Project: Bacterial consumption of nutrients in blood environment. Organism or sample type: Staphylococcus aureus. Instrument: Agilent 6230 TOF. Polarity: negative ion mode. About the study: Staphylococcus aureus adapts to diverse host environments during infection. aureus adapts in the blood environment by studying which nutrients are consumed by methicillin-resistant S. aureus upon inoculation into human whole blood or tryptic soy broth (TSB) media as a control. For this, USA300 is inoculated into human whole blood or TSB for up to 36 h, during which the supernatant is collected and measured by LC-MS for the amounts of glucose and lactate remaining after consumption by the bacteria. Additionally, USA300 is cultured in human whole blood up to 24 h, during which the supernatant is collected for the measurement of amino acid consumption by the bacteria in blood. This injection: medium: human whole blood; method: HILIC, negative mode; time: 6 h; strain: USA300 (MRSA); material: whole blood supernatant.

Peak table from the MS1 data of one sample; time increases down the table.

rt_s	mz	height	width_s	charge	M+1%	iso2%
140	591.966	1.2e4	9	-	-	-
140	885.903	1.1e4	10	-	-	-
140	510.157	9.4e3	11	-	-	-
140	368.981	8.5e3	5	-	-	-
140	763.416	8.3e3	4	-	-	-
140	422.163	8.2e3	7	-	-	-
140	555.248	7.9e3	10	-	-	-
140	703.435	7.4e3	5	-	-	-
140	638.395	7.4e3	7	-	-	-
140	493.995	6.7e3	4	-	-	-
140	1045.007	6.4e3	6	-	-	-
140	1015.992	6.3e3	39	-	-	-
140	776.926	6.2e3	4	-	-	-
142	381.107	2.6e4	11	1	24	-
142	450.197	1.5e4	11	-	-	-
142	684.888	9.2e3	8	-	-	-
142	265.032	8.1e3	17	-	-	-
142	678.888	7.4e3	10	-	-	-
142	1045.981	7.3e3	36	-	-	-
142	782.868	7.2e3	11	-	-	-
142	698.363	6.8e3	8	-	-	-
143	568.268	3.3e4	14	-	-	-
143	439.919	2.8e4	16	-	-	-
143	233.946	9.6e3	22	-	-	-
143	553.871	6.5e3	22	-	-	-
144	256.090	1.6e4	9	-	-	-
144	156.999	9.3e3	18	-	-	-
144	508.221	6.8e3	15	-	-	-
144	1092.048	6.6e3	110	-	-	-
144	880.851	6.2e3	10	-	-	-
145	582.283	2.4e4	14	1	42	-
145	657.856	1.9e4	17	-	-	-
145	154.967	1.5e4	55	-	-	-
145	596.296	1.2e4	13	1	46	-
145	562.284	7.1e3	10	-	-	-
145	520.193	6.8e3	10	-	-	-
145	504.161	6.6e3	17	-	-	-
145	256.913	6.2e3	9	-	-	-
146	304.990	3.1e4	25	-	-	-
146	735.337	2.8e4	11	1	41	22
146	146.922	2.4e4	33	-	-	-
146	755.831	1.5e4	14	-	-	-
146	535.221	1.5e4	33	-	-	-
146	146.953	1.3e4	31	-	-	-
146	412.146	1.2e4	13	-	-	-
146	509.200	1.1e4	22	-	-	-
146	278.013	1.0e4	14	-	-	-
146	366.961	9.3e3	14	-	-	-
146	549.238	7.4e3	12	-	-	-
146	391.144	7.2e3	15	-	-	-
146	547.230	7.1e3	24	-	-	-
146	550.027	6.8e3	7	-	-	-
146	318.886	6.6e3	11	-	-	-
146	511.943	6.5e3	8	-	-	-
146	673.832	6.4e3	12	-	-	-
146	853.810	6.1e3	9	-	-	-
147	512.824	2.6e4	9	-	-	-
147	493.229	2.5e4	8	1	29	-
147	439.174	2.4e4	27	1	27	-
147	721.319	2.4e4	12	1	44	29
147	481.166	2.3e4	36	-	-	-
147	495.183	2.1e4	54	1	40	-
147	133.944	2.0e4	15	-	-	-
147	749.351	1.8e4	12	1	43	-
147	479.188	1.6e4	7	1	38	-
147	569.264	1.5e4	17	-	-	-
147	610.799	1.3e4	8	-	-	-
147	292.067	1.2e4	10	-	-	-
147	669.981	1.2e4	7	-	-	-
147	428.857	1.2e4	12	-	-	-
147	707.306	1.1e4	11	1	51	-
147	426.161	1.1e4	28	-	-	-
147	279.046	9.9e3	9	-	-	-
147	595.276	9.8e3	13	-	-	-
147	523.089	9.6e3	15	-	-	-
147	509.075	8.7e3	31	-	-	-
147	572.004	8.7e3	10	-	-	-
147	265.030	8.5e3	5	-	-	-
147	504.156	8.5e3	9	-	-	-
147	560.272	8.3e3	8	-	-	-
147	763.370	7.4e3	8	-	-	-
147	288.996	7.0e3	19	-	-	-
147	1063.933	6.5e3	122	-	-	-
148	693.254	2.6e4	10	1	43	-
148	507.238	1.9e4	7	-	-	-
148	526.832	1.4e4	10	-	-	-
148	646.793	1.3e4	9	-	-	-
148	192.954	8.9e3	17	-	-	-
148	465.164	8.2e3	8	-	-	-
148	497.190	7.6e3	8	-	-	-
148	391.152	6.6e3	16	-	-	-
148	414.871	6.2e3	8	-	-	-
148	187.945	6.0e3	9	-	-	-
149	532.839	3.0e4	9	-	-	-
149	489.130	2.3e4	15	-	-	-
149	519.198	2.0e4	15	-	-	-
149	728.794	1.6e4	8	-	-	-
149	515.165	1.5e4	47	-	-	-
149	434.863	1.4e4	11	-	-	-
149	232.934	1.3e4	24	-	-	-
149	765.211	1.1e4	11	-	-	-
149	652.799	1.0e4	7	-	-	-
149	750.776	1.0e4	8	-	-	-
149	517.185	9.5e3	7	-	-	-
149	393.114	9.3e3	14	-	-	-
149	499.162	8.9e3	10	-	-	-
149	522.315	8.1e3	8	-	-	-
149	548.815	8.0e3	9	-	-	-
149	848.750	7.5e3	5	-	-	-
149	475.194	7.3e3	10	-	-	-
149	635.056	7.2e3	97	-	-	-
149	435.160	7.1e3	10	-	-	-
149	482.177	7.1e3	11	-	-	-
149	599.257	7.0e3	16	-	-	-
149	849.338	6.9e3	7	-	-	-
149	486.152	6.7e3	7	-	-	-
149	183.001	6.6e3	24	-	-	-
149	432.857	6.5e3	9	-	-	-
149	178.935	6.3e3	18	-	-	-
150	501.145	3.5e4	47	-	-	-
150	771.500	3.0e4	54	-	-	-
150	237.986	2.4e4	19	-	-	-
150	352.890	1.4e4	15	-	-	-
150	757.485	1.3e4	52	1	56	-
150	505.219	1.2e4	8	-	-	-
150	799.529	9.0e3	53	-	-	-
150	469.145	8.7e3	13	-	-	-
150	309.160	7.7e3	18	-	-	-
150	173.988	7.6e3	25	-	-	-
150	773.506	7.4e3	55	-	-	-
150	326.997	6.9e3	9	-	-	-
150	539.088	6.7e3	6	-	-	-
150	751.357	6.6e3	9	-	-	-
150	554.822	6.5e3	7	-	-	-
151	130.942	1.3e4	6	-	-	-
151	272.926	7.3e3	37	-	-	-
151	774.239	6.7e3	5	-	-	-
152	598.255	1.6e4	11	-	-	-
152	488.134	1.4e4	46	-	-	-
152	212.966	1.3e4	8	-	-	-
152	537.071	1.1e4	22	-	-	-
152	500.274	1.0e4	16	-	-	-
152	252.913	9.3e3	31	-	-	-
152	517.193	7.5e3	21	-	-	-
152	174.945	6.8e3	6	-	-	-
152	457.116	6.5e3	10	-	-	-
152	295.131	6.3e3	16	-	-	-
152	787.519	6.2e3	62	-	-	-
153	441.103	1.6e4	15	-	-	-
153	312.057	9.8e3	11	-	-	-
153	367.106	9.0e3	48	-	-	-
153	116.951	8.3e3	10	-	-	-
153	187.942	6.9e3	48	-	-	-
154	579.286	6.9e3	8	-	-	-
155	662.910	3.5e4	13	-	-	-
155	699.189	2.8e4	20	1	31	-
155	477.222	9.5e3	18	-	-	-
155	497.184	8.1e3	16	-	-	-
155	611.270	7.2e3	16	-	-	-
156	341.942	2.5e4	16	-	-	-
156	787.926	1.5e4	10	-	-	-
156	625.290	1.1e4	22	-	-	-
156	601.211	1.1e4	16	-	-	-
156	532.253	9.6e3	28	-	-	-
156	339.095	9.1e3	4	-	-	-
156	412.143	9.1e3	17	-	-	-
156	542.954	8.4e3	11	-	-	-
156	296.033	7.3e3	15	-	-	-
156	885.911	7.0e3	9	-	-	-
156	482.172	7.0e3	38	-	-	-
156	546.265	6.9e3	24	-	-	-
156	468.145	6.9e3	9	-	-	-
156	605.320	6.6e3	6	-	-	-
156	580.909	6.6e3	8	-	-	-
157	277.033	1.3e4	17	-	-	-
157	79.957	1.2e4	12	-	-	-
158	450.197	2.4e4	12	-	-	-
158	667.966	2.2e4	10	-	-	-
158	187.004	2.1e4	33	-	-	-
158	251.021	2.0e4	6	-	-	-
158	569.989	1.9e4	8	-	-	-
158	304.068	1.8e4	9	-	-	-
158	368.980	1.6e4	11	-	-	-
158	695.003	1.5e4	8	-	-	-
158	1053.876	1.4e4	110	-	-	-
158	250.029	1.3e4	6	-	-	-
158	912.942	1.1e4	8	-	-	-
158	1067.929	1.0e4	121	-	-	-
158	716.982	1.0e4	7	-	-	-
158	499.055	9.9e3	4	-	-	-
158	820.019	9.9e3	6	-	-	-
158	792.980	8.4e3	7	-	-	-
158	235.991	7.7e3	23	-	-	-
158	1045.012	7.2e3	10	-	-	-
159	436.182	2.8e4	12	-	-	-
159	126.003	2.7e4	11	-	-	-
159	466.956	2.5e4	11	-	-	-
159	271.003	2.4e4	10	-	-	-
159	597.028	2.3e4	7	-	-	-
159	689.947	2.2e4	9	-	-	-
